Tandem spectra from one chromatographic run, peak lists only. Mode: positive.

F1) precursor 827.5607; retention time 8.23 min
121.117:9  133.090:9  226.118:9  278.905:9  383.180:9  447.298:10  497.305:62  498.308:21  557.294:10  571.308:24  678.317:10  695.400:10  709.396:12  752.044:9  791.490:9  824.522:9  825.529:36  827.550:100

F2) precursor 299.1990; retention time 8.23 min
135.113:14  219.203:7  237.216:10  238.227:9  251.102:9  257.253:5  299.195:100

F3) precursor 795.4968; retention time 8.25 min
275.200:9  285.242:19  286.247:11  301.091:15  347.183:11  348.183:10  469.277:32  470.277:10  541.294:11  542.298:10  559.432:13  577.438:23  692.441:9  693.424:12  749.442:15  791.447:10  793.471:53  795.486:100

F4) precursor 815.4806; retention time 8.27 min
243.088:6  285.241:9  333.202:7  469.280:29  470.277:9  471.281:6  551.279:9  652.419:6  693.410:8  761.482:6  777.474:6  779.491:100  780.492:31  781.498:21  811.483:23  812.484:28  812.593:8  813.498:23

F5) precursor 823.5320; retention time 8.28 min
239.236:39  301.084:39  353.230:34  379.246:35  380.244:29  469.278:30  470.272:31  496.295:36  497.307:100  571.309:62  609.324:78  693.384:26  735.434:43  736.427:33  819.479:34  820.497:56  820.611:27  821.503:38

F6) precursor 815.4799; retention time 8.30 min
229.142:7  285.239:9  334.207:7  469.273:35  470.280:7  505.385:9  541.308:7  551.287:13  552.282:8  601.442:7  694.416:11  761.476:7  777.476:10  779.491:100  780.494:68  811.476:28  812.487:19  813.517:24

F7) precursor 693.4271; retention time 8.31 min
145.946:6  159.056:6  190.093:8  201.084:8  256.167:8  289.155:6  356.235:6  441.295:7  465.208:13  469.279:23  523.335:6  531.343:6  534.532:6  545.191:6  645.800:6  676.447:6  691.466:8  693.417:100

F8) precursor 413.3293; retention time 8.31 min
131.031:81  149.028:93  154.058:81  175.107:91  193.118:83  254.958:91  265.194:81  275.046:96  284.125:81  286.320:93  341.010:85  349.191:98  349.691:100  362.115:83  376.191:81  395.321:85  395.804:83  402.225:83

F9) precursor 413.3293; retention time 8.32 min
107.086:3  138.170:4  184.120:3  196.027:3  212.105:3  239.245:3  241.087:3  276.146:4  284.130:3  297.119:3  350.173:4  363.685:3  377.791:4  387.289:4  398.233:8  398.759:4  410.309:8  413.324:100

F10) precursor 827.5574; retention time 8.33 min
91.054:12  245.086:12  313.266:13  333.194:12  353.230:17  469.273:32  497.314:31  541.322:12  597.327:11  663.460:14  669.471:12  779.468:11  807.603:19  823.530:13  824.458:11  824.518:25  825.531:100  827.550:57

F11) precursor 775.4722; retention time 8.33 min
157.106:25  159.083:24  173.129:26  285.241:100  349.238:31  469.275:91  470.274:31  497.349:27  547.243:27  551.282:65  559.447:33  565.291:28  577.448:27  591.423:28  593.433:27  595.395:25  773.472:24  773.548:26

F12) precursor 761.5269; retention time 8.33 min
141.091:5  235.140:5  273.184:6  275.203:10  285.239:14  287.244:6  313.275:6  323.203:6  362.206:6  367.241:6  578.452:11  579.455:9  601.440:7  663.378:6  693.421:12  757.470:8  759.485:11  761.517:100

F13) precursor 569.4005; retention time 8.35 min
174.089:7  204.098:7  231.053:5  234.112:8  255.104:5  275.134:8  285.239:8  291.138:6  295.125:5  384.281:8  391.262:6  507.351:15  508.358:8  537.363:34  538.368:7  539.378:9  540.385:7  569.394:100

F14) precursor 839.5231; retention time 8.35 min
226.951:100  365.197:60  474.183:53  486.247:58  495.289:68  569.319:84  612.375:64  621.287:61  625.324:93  679.472:97  681.435:51  691.531:52  751.435:74  752.421:78  775.456:52  795.493:59  803.496:53  837.492:58

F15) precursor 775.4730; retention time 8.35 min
269.192:20  285.238:47  286.246:31  311.256:20  333.210:21  383.247:26  385.209:27  447.303:25  469.272:100  547.255:26  549.264:20  551.293:26  559.431:21  592.436:19  595.458:28  611.446:27  707.430:24  773.564:23

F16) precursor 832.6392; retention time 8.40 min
145.117:3  229.150:2  243.115:2  257.172:2  288.925:2  299.202:2  313.274:3  335.221:3  436.250:2  441.211:3  509.275:2  603.467:2  797.496:2  828.540:3  829.569:3  830.515:4  830.608:6  832.628:100

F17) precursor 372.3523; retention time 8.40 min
68.921:18  103.075:23  106.086:100  107.083:18  111.115:18  156.952:20  265.074:21  300.070:20  311.294:52  312.302:15  313.286:17  335.221:18  354.334:23  355.353:21

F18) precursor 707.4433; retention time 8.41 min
206.048:58  217.100:56  226.951:65  251.203:56  276.219:53  316.238:53  317.078:54  327.208:68  357.220:49  367.201:60  368.827:60  469.273:99  479.226:100  492.262:65  497.305:53  668.375:53  675.448:52  701.402:51

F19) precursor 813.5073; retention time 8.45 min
285.241:17  313.278:17  373.109:14  385.191:22  469.272:46  471.285:16  541.307:17  641.383:19  653.399:17  667.410:14  668.413:20  709.409:21  720.438:24  763.478:19  779.493:71  780.493:39  810.457:23  811.480:100

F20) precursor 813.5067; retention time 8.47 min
301.093:8  333.206:9  373.108:8  374.129:8  469.277:19  541.301:20  641.387:11  642.389:7  653.389:10  654.398:7  667.409:16  679.389:8  681.416:9  779.489:22  780.489:14  811.483:35  811.599:9  813.497:100

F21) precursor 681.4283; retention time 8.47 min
109.064:57  127.032:49  163.041:44  166.077:53  226.947:44  239.245:45  259.167:54  262.917:48  267.162:51  285.254:51  395.244:78  425.176:100  429.323:51  497.309:69  498.312:86  505.388:68  576.490:44  663.386:64

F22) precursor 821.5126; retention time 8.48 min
158.066:18  158.959:16  299.274:16  383.285:17  457.343:19  469.275:19  567.302:17  641.382:17  673.546:18  693.374:17  707.396:28  733.422:22  775.467:18  782.512:16  817.468:36  818.460:36  819.491:39  821.502:100

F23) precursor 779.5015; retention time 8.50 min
111.119:24  285.240:100  286.246:26  309.244:23  310.249:24  311.252:37  313.266:34  469.278:58  470.274:32  565.390:24  601.447:73  602.455:24  611.263:24  619.455:48  622.454:24  775.458:38  776.450:38  777.469:49

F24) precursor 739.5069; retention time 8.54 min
285.241:100  286.240:15  349.239:13  351.247:16  479.382:23  493.355:14  559.433:45  561.447:26  574.403:14  575.427:16  577.442:37  579.470:15  703.466:13  721.486:20  722.481:23  735.464:13  736.462:21  737.443:50

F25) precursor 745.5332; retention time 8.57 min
158.960:2  285.241:3  286.242:4  311.022:2  351.252:4  352.251:2  373.183:2  453.249:2  466.536:2  562.449:4  579.475:2  583.431:3  584.437:2  598.771:2  609.459:2  681.416:2  743.507:16  745.522:100

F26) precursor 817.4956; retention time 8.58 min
285.244:22  335.223:16  336.235:13  469.277:37  470.276:21  533.279:11  607.309:13  764.494:13  779.489:22  780.493:13  781.505:86  782.512:71  783.512:23  813.489:24  814.485:16  814.535:11  815.511:17  817.487:100

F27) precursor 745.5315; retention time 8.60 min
155.112:18  159.128:16  201.070:14  243.127:15  277.209:15  285.245:17  285.280:15  293.231:14  301.091:15  329.246:15  579.472:14  580.516:17  601.832:19  620.793:15  631.145:17  726.502:24  743.386:17  743.504:100

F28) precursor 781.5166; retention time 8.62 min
205.188:5  285.243:5  333.207:4  335.229:6  380.271:4  469.277:16  470.276:5  499.250:4  513.289:4  531.361:4  551.283:4  553.294:4  621.470:4  760.851:4  777.473:5  778.457:4  779.490:89  781.506:100

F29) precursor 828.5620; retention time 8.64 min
96.088:23  134.072:26  159.091:24  381.258:24  469.275:41  497.313:28  570.294:24  599.333:28  695.400:38  725.421:27  736.611:24  781.628:24  789.516:23  795.461:24  824.492:39  824.541:24  825.531:100  826.538:90

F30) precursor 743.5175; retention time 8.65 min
149.135:16  151.106:13  212.215:12  277.215:16  285.243:38  286.243:13  313.265:14  349.239:17  352.260:15  439.340:12  533.421:16  561.449:16  562.456:23  579.471:16  580.529:13  740.432:13  741.506:18  743.507:100

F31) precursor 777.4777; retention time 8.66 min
285.241:54  293.207:27  331.195:20  333.200:82  334.205:22  351.255:28  397.262:20  466.518:26  469.272:100  470.277:48  551.277:91  553.304:33  560.440:20  579.467:28  668.391:22  774.551:21  775.473:38  777.469:29

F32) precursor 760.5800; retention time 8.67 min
109.103:40  121.105:45  185.150:38  226.957:40  233.191:43  257.200:35  274.185:36  275.190:35  286.237:52  315.057:34  367.238:45  479.368:83  503.788:36  559.405:35  578.452:35  579.455:100  580.464:84  701.412:35

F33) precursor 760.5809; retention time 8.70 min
209.116:11  273.184:12  277.217:11  285.241:100  286.240:18  295.222:15  313.272:13  335.246:11  349.234:11  369.266:14  479.367:21  559.438:11  577.443:39  579.459:83  580.463:19  581.469:14  597.461:33  757.478:13

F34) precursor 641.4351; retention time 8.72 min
111.050:8  129.058:9  207.137:15  211.207:17  269.172:17  285.241:100  286.245:22  313.279:9  413.212:21  465.355:21  466.368:11  479.374:78  480.379:48  549.388:8  606.396:10  623.411:29  624.417:10  641.431:12

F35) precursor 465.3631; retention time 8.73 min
91.054:29  107.100:21  135.056:21  135.116:69  158.001:33  181.118:22  190.170:24  214.227:25  219.090:29  277.063:22  284.178:24  285.250:30  289.078:25  390.429:24  398.195:34  409.233:28  462.876:22  465.359:100

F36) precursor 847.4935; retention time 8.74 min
155.067:7  299.066:10  333.194:7  336.067:7  354.176:8  355.178:11  361.188:8  385.181:8  391.169:8  437.174:7  509.279:12  779.493:100  780.493:42  781.502:12  801.469:31  802.474:12  843.484:7  844.572:13

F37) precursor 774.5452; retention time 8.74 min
109.099:10  132.095:9  211.203:13  269.180:10  275.200:9  285.240:60  333.204:32  465.364:10  469.277:100  479.377:20  480.378:10  529.304:9  551.276:32  577.441:9  593.442:13  599.424:11  667.406:9  771.476:9

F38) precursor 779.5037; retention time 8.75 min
185.039:1  229.147:1  285.245:2  333.204:2  469.276:8  470.277:2  551.282:3  552.286:1  681.419:1  777.475:2  779.494:100

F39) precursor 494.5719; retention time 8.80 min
151.007:7  162.080:6  226.952:5  242.284:8  243.286:9  247.135:5  269.176:6  294.132:5  398.227:6  409.261:8  414.058:5  475.325:5  479.375:9  492.287:4  492.377:8  492.542:5  494.565:100

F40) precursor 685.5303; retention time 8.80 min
248.193:6  293.115:8  313.280:6  355.227:10  356.227:8  357.220:10  390.233:7  405.224:6  407.217:17  448.301:6  467.387:7  481.363:6  592.766:7  622.500:7  638.326:6  645.375:6  683.497:8  685.523:100

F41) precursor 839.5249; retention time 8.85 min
426.181:8  497.314:8  566.892:10  625.383:11  677.441:7  681.418:24  682.423:12  775.457:13  776.438:8  776.486:7  793.466:14  795.448:7  805.496:17  806.508:11  807.516:15  821.506:7  837.510:8  839.513:100

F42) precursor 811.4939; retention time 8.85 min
226.945:21  301.090:21  369.183:21  469.273:100  470.299:24  479.395:20  641.382:37  642.393:18  667.397:48  681.411:19  681.453:20  693.417:50  694.422:33  707.428:37  761.472:19  779.486:99  780.485:26  809.543:22

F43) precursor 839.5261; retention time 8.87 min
301.083:21  366.204:16  387.124:14  497.310:24  549.258:27  669.412:16  681.421:38  682.417:16  702.864:14  775.451:13  775.597:14  777.479:15  793.470:30  805.509:100  806.510:40  807.513:15  821.497:18  837.502:32

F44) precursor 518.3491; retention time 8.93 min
221.144:12  250.251:12  270.309:11  299.070:18  318.880:15  322.791:13  364.725:23  368.135:16  391.207:18  395.751:15  495.042:17  499.263:20  507.847:17  515.387:46  515.532:13  516.393:17  518.344:100

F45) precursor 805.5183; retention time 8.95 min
167.973:5  226.954:7  251.112:4  285.235:6  313.274:5  334.208:5  407.234:4  465.200:4  495.289:9  497.298:5  522.600:4  551.282:4  645.464:4  676.308:4  802.504:6  803.495:14  803.571:5  805.507:100

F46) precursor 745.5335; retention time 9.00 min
129.061:1  199.116:1  285.247:1  288.922:1  351.264:1  370.274:1  418.452:1  461.327:1  479.359:1  479.399:1  480.380:1  561.446:1  613.406:1  741.500:1  742.453:1  742.505:1  743.506:2  745.524:100

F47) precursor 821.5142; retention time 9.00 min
197.138:36  360.100:51  407.226:39  495.307:38  497.310:100  498.306:39  522.587:51  565.262:54  566.258:71  570.322:37  659.442:39  669.419:66  682.422:39  735.423:39  773.327:44  777.482:62  805.514:46  819.585:39

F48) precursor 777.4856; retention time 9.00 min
191.140:14  285.237:22  286.247:14  333.208:14  335.214:30  366.873:15  469.276:100  470.273:28  479.367:20  494.564:19  549.263:16  551.283:19  552.284:17  594.458:18  659.033:15  681.432:15  693.046:17  731.432:17

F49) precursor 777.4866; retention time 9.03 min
285.241:14  313.247:13  331.185:15  335.214:17  349.267:15  439.336:17  447.293:14  469.278:88  470.276:19  494.562:19  549.271:13  551.287:23  553.296:15  617.427:17  620.455:16  641.395:19  775.458:15  777.475:100

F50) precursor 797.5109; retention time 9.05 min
150.089:19  162.156:22  243.087:22  285.244:40  313.274:40  350.233:23  373.108:27  385.177:25  387.123:24  469.274:39  541.296:32  555.306:25  653.377:32  683.474:21  709.414:78  793.510:32  794.514:45  795.492:100

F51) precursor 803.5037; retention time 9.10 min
170.994:13  301.093:17  313.267:16  343.127:18  398.231:13  495.293:21  497.307:14  551.271:14  605.345:12  654.404:12  716.441:24  717.412:13  757.447:16  758.455:19  799.514:27  800.500:23  800.564:16  803.493:100

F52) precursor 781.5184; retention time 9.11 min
185.044:8  211.202:8  285.242:16  286.245:8  313.270:11  335.220:22  447.289:18  453.222:9  469.274:94  470.275:24  471.294:8  553.290:37  554.301:12  601.444:11  667.404:8  777.469:29  778.473:24  779.489:100

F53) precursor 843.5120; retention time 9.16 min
299.068:23  313.270:17  333.204:14  357.201:20  497.306:20  498.302:15  551.285:16  669.374:15  781.503:54  797.463:17  803.493:26  807.526:100  808.529:47  809.529:14  839.513:27  840.515:37  840.579:15  841.555:57

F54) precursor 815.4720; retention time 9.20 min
201.075:26  313.274:25  469.279:70  494.565:23  497.305:31  519.291:27  553.311:39  641.386:41  642.383:54  667.408:45  701.410:31  779.500:26  781.511:100  782.513:47  812.599:37  813.484:57  813.609:35  815.462:29

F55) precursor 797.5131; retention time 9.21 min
233.115:16  285.243:52  286.245:19  313.275:15  387.228:30  389.225:15  469.275:31  470.271:27  597.431:15  619.464:26  668.394:15  680.391:15  697.411:17  698.413:14  699.416:12  793.564:13  795.508:30  797.502:100

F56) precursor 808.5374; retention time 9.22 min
298.225:42  334.208:41  460.156:36  469.281:79  471.367:37  489.369:38  491.263:37  495.285:50  497.305:57  497.367:46  511.141:43  551.280:48  551.326:38  641.376:88  804.489:59  805.506:83  806.512:100  806.610:46

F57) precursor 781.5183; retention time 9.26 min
101.024:10  189.112:10  211.205:10  239.246:15  285.243:12  313.187:10  335.213:13  412.355:11  469.277:43  470.277:25  471.280:14  520.003:11  553.291:19  605.479:17  617.425:11  777.472:46  778.482:30  779.491:100

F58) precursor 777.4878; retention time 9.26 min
285.243:14  301.217:8  355.187:7  373.103:11  437.186:7  452.279:7  469.274:39  470.282:10  496.297:7  549.256:14  553.288:13  613.477:7  616.407:7  640.430:7  706.979:7  733.563:7  775.525:12  777.478:100

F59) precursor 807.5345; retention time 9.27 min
97.027:27  145.050:26  185.047:39  292.962:26  360.092:27  495.291:33  496.284:34  497.305:36  522.601:54  550.245:30  551.276:48  554.302:32  587.462:31  653.407:34  719.425:28  803.483:46  804.498:38  805.509:100

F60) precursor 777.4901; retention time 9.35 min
158.960:30  229.146:34  267.154:37  285.238:84  304.062:27  313.226:32  440.344:28  453.253:26  469.275:100  470.276:24  481.274:33  561.441:43  651.376:32  677.365:27  693.428:26  761.497:24  775.499:42  777.481:31

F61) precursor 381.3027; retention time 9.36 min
97.102:58  105.065:60  109.104:59  110.101:58  117.071:59  123.119:56  145.941:56  158.964:67  197.091:58  226.947:100  239.239:55  255.162:73  295.102:60  299.891:52  334.816:67  338.355:53  379.163:62  379.291:69

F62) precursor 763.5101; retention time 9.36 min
153.125:5  164.103:5  243.091:5  265.142:5  311.285:6  363.940:6  373.117:6  469.277:24  469.447:5  535.288:5  563.377:5  587.461:8  601.446:5  693.419:6  741.455:7  761.477:6  761.594:5  763.499:100

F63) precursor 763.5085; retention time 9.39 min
93.083:3  186.048:4  239.245:3  285.243:5  313.271:3  421.042:4  469.278:17  470.280:4  472.392:3  507.405:6  509.258:3  522.597:4  535.287:8  583.425:4  605.497:4  713.706:3  761.548:3  763.497:100

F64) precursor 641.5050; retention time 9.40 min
143.084:8  199.060:9  248.194:12  284.958:11  301.185:12  307.860:8  331.018:8  398.227:10  412.274:8  430.264:10  479.370:15  480.363:12  566.712:9  596.280:9  605.467:8  639.313:8  639.408:11  641.499:100

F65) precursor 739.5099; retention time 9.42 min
211.206:20  227.126:12  229.140:19  257.192:9  275.199:22  285.242:100  286.245:14  349.237:14  439.337:41  440.343:16  479.372:40  480.372:17  559.437:31  560.445:16  561.441:9  577.442:23  721.489:16  736.462:10

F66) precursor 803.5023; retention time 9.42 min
191.021:27  228.131:29  313.270:100  387.239:27  401.331:29  469.262:28  495.297:43  522.601:51  551.275:48  552.287:31  574.066:28  677.384:36  698.112:29  758.477:29  800.455:39  801.460:36  801.595:37  803.492:77

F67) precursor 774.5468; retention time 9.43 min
285.241:34  301.087:48  315.102:41  349.239:25  371.168:48  385.182:30  429.174:17  469.277:100  485.236:19  541.297:87  555.313:30  583.350:35  597.356:25  611.375:19  651.405:36  652.414:51  693.423:30  761.483:26

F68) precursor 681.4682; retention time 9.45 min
199.146:20  201.167:12  247.165:13  285.243:100  285.274:16  286.246:27  291.195:22  325.180:12  453.245:25  502.393:14  503.410:16  519.400:53  520.406:45  521.416:14  627.418:12  645.431:15  663.446:35  664.437:16

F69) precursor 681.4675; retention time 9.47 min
109.103:12  212.206:11  217.155:16  285.241:100  286.246:13  291.196:12  309.207:12  343.190:11  417.222:11  453.243:13  519.403:64  520.407:29  521.411:11  627.425:16  628.434:11  645.417:13  663.448:18  681.458:13

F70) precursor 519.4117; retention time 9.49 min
121.103:7  153.091:10  211.210:8  217.157:9  235.174:8  236.168:8  270.315:17  285.240:19  290.039:8  291.191:17  293.209:11  294.212:11  455.259:8  501.390:16  502.399:9  503.416:14  517.370:13  519.405:100

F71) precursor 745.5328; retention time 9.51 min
183.108:6  269.172:8  285.242:8  293.214:6  309.254:6  413.212:9  479.364:7  494.555:11  505.240:7  558.384:7  561.444:8  625.422:7  709.398:9  732.937:6  741.465:9  742.499:9  743.508:34  745.523:100

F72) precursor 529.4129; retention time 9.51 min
128.952:7  140.020:8  160.116:7  235.177:8  280.883:9  289.027:10  301.205:7  315.190:6  316.198:8  400.215:8  481.506:9  509.324:9  509.989:9  525.618:8  526.824:7  529.406:100

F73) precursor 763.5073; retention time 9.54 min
226.955:4  285.240:4  317.204:5  433.706:3  447.290:3  457.262:3  467.257:3  467.363:4  469.279:19  470.279:8  522.595:4  535.277:5  585.448:3  663.081:3  695.561:3  753.732:3  761.480:49  763.497:100

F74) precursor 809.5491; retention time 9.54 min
209.773:11  227.125:12  243.083:11  308.122:10  313.273:10  335.216:23  336.227:12  402.157:12  414.783:10  430.916:11  469.280:13  470.280:14  497.300:17  498.316:12  797.019:10  806.509:32  807.521:79  809.540:100

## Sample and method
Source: Cyanobacteria
Instrument: maXis
Preparation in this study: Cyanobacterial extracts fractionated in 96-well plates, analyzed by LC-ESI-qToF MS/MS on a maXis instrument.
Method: LC-ESI-qToF MS/MS, maXis
Title: Cyanobacteria
